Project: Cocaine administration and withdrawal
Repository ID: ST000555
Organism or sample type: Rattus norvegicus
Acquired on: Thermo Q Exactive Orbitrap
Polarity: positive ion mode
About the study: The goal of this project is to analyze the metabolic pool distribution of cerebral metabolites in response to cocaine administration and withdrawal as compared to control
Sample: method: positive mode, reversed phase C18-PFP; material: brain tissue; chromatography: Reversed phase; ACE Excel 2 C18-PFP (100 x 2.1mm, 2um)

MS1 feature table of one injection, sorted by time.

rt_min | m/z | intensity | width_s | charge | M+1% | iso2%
0.49 | 154.8 | 9.0e4 | 2 | - | - | -
0.52 | 308.3 | 8.9e4 | 3 | - | - | -
0.53 | 231.0 | 4.0e4 | 4 | - | - | -
0.53 | 250.0 | 3.8e4 | 4 | - | - | -
0.53 | 304.4 | 9.7e4 | 3 | - | - | -
0.53 | 417.0 | 5.4e4 | 3 | - | - | -
0.53 | 334.7 | 3.8e4 | 4 | - | - | -
0.53 | 262.1 | 3.2e4 | 5 | - | - | -
0.54 | 401.5 | 7.1e4 | 4 | - | - | -
0.54 | 248.0 | 5.7e4 | 4 | - | - | -
0.54 | 650.6 | 4.2e4 | 4 | - | - | -
0.54 | 430.8 | 4.2e4 | 4 | - | - | -
0.54 | 500.1 | 3.5e4 | 4 | - | - | -
0.54 | 252.2 | 3.4e4 | 4 | - | - | -
0.54 | 174.1 | 3.3e4 | 3 | - | - | -
0.54 | 429.8 | 3.3e4 | 4 | - | - | -
0.54 | 246.2 | 3.2e4 | 3 | - | - | -
0.54 | 493.9 | 3.0e4 | 2 | - | - | -
0.55 | 194.8 | 8.8e4 | 4 | - | - | -
0.55 | 120.2 | 7.4e4 | 4 | - | - | -
0.55 | 156.9 | 5.4e4 | 4 | - | - | -
0.55 | 515.0 | 5.2e4 | 3 | - | - | -
0.55 | 305.9 | 5.0e4 | 2 | - | - | -
0.55 | 424.4 | 4.0e4 | 3 | - | - | -
0.55 | 423.5 | 3.9e4 | 2 | - | - | -
0.55 | 262.9 | 3.5e4 | 4 | - | - | -
0.55 | 486.6 | 3.5e4 | 3 | - | - | -
0.55 | 553.0 | 3.0e4 | 5 | - | - | -
0.55 | 286.1 | 3.0e4 | 2 | - | - | -
0.56 | 400.4 | 1.2e5 | 3 | - | - | -
0.56 | 304.9 | 8.8e4 | 3 | - | - | -
0.56 | 402.3 | 8.6e4 | 3 | - | - | -
0.56 | 306.6 | 5.0e4 | 3 | - | - | -
0.56 | 554.1 | 5.0e4 | 3 | - | - | -
0.56 | 415.9 | 4.6e4 | 2 | - | - | -
0.56 | 332.6 | 4.3e4 | 2 | - | - | -
0.56 | 473.6 | 4.1e4 | 3 | - | - | -
0.56 | 348.5 | 4.0e4 | 4 | - | - | -
0.56 | 418.2 | 3.9e4 | 2 | - | - | -
0.56 | 458.3 | 3.7e4 | 3 | - | - | -
0.56 | 510.3 | 3.7e4 | 1 | - | - | -
0.56 | 640.7 | 3.7e4 | 3 | - | - | -
0.56 | 421.2 | 3.5e4 | 3 | - | - | -
0.56 | 470.7 | 3.3e4 | 3 | - | - | -
0.56 | 600.2 | 3.0e4 | 5 | - | - | -
0.56 | 246.9 | 1.1e5 | 4 | - | - | -
0.56 | 232.2 | 6.9e4 | 4 | - | - | -
0.56 | 184.3 | 5.3e4 | 4 | - | - | -
0.56 | 414.5 | 5.1e4 | 4 | - | - | -
0.56 | 472.6 | 4.7e4 | 2 | - | - | -
0.56 | 403.5 | 4.6e4 | 3 | - | - | -
0.56 | 516.0 | 4.4e4 | 3 | - | - | -
0.56 | 647.4 | 4.1e4 | 4 | - | - | -
0.56 | 298.2 | 3.5e4 | 5 | - | - | -
0.56 | 142.7 | 3.3e4 | 4 | - | - | -
0.56 | 607.2 | 3.0e4 | 3 | - | - | -
0.57 | 251.2 | 9.3e4 | 4 | - | - | -
0.57 | 265.2 | 8.9e4 | 5 | 1 | 22 | -
0.57 | 248.9 | 7.2e4 | 3 | - | - | -
0.57 | 161.1 | 5.4e4 | 5 | - | - | -
0.57 | 86.3 | 4.4e4 | 4 | - | - | -
0.57 | 303.0 | 3.5e4 | 3 | - | - | -
0.57 | 426.4 | 3.0e4 | 3 | - | - | -
0.58 | 215.2 | 7.0e4 | 2 | - | - | -
0.58 | 301.0 | 3.6e4 | 4 | - | - | -
0.58 | 484.2 | 3.1e4 | 4 | - | - | -
0.58 | 183.1 | 6.6e4 | 3 | - | - | -
0.59 | 171.1 | 7.5e4 | 5 | - | - | -
0.59 | 692.8 | 4.1e4 | 5 | - | - | -
0.59 | 708.7 | 3.2e4 | 2 | - | - | -
0.60 | 443.0 | 6.3e4 | 3 | - | - | -
0.60 | 656.7 | 4.0e4 | 3 | - | - | -
0.60 | 570.6 | 3.6e4 | 2 | - | - | -
0.60 | 556.9 | 3.5e4 | 2 | - | - | -
0.60 | 576.7 | 3.0e4 | 3 | - | - | -
0.60 | 159.1 | 9.9e4 | 3 | - | - | -
0.60 | 526.7 | 9.1e4 | 3 | - | - | -
0.60 | 109.0 | 6.7e4 | 3 | - | - | -
0.60 | 614.5 | 6.3e4 | 4 | - | - | -
0.60 | 682.7 | 6.3e4 | 3 | - | - | -
0.60 | 610.7 | 6.3e4 | 3 | - | - | -
0.60 | 512.7 | 5.7e4 | 3 | - | - | -
0.60 | 671.6 | 5.3e4 | 4 | 1 | 70 | -
0.60 | 374.9 | 4.5e4 | 2 | - | - | -
0.60 | 639.9 | 4.3e4 | 1 | - | - | -
0.60 | 848.7 | 4.2e4 | 2 | - | - | -
0.60 | 548.6 | 3.9e4 | 2 | - | - | -
0.60 | 80.2 | 3.7e4 | 3 | - | - | -
0.60 | 724.6 | 3.1e4 | 4 | - | - | -
0.61 | 578.7 | 1.4e5 | 2 | 1 | 39 | -
0.61 | 410.8 | 1.4e5 | 2 | - | - | -
0.61 | 510.7 | 1.3e5 | 2 | - | - | -
0.61 | 630.7 | 1.1e5 | 2 | 1 | 31 | -
0.61 | 646.6 | 1.0e5 | 2 | - | - | -
0.61 | 442.7 | 8.6e4 | 2 | - | - | -
0.61 | 594.7 | 8.4e4 | 3 | - | - | -
0.61 | 587.8 | 8.0e4 | 2 | - | - | -
0.61 | 310.8 | 7.8e4 | 4 | - | - | -
0.61 | 698.5 | 7.5e4 | 4 | - | - | -
0.61 | 746.5 | 7.3e4 | 5 | 1 | 26 | -
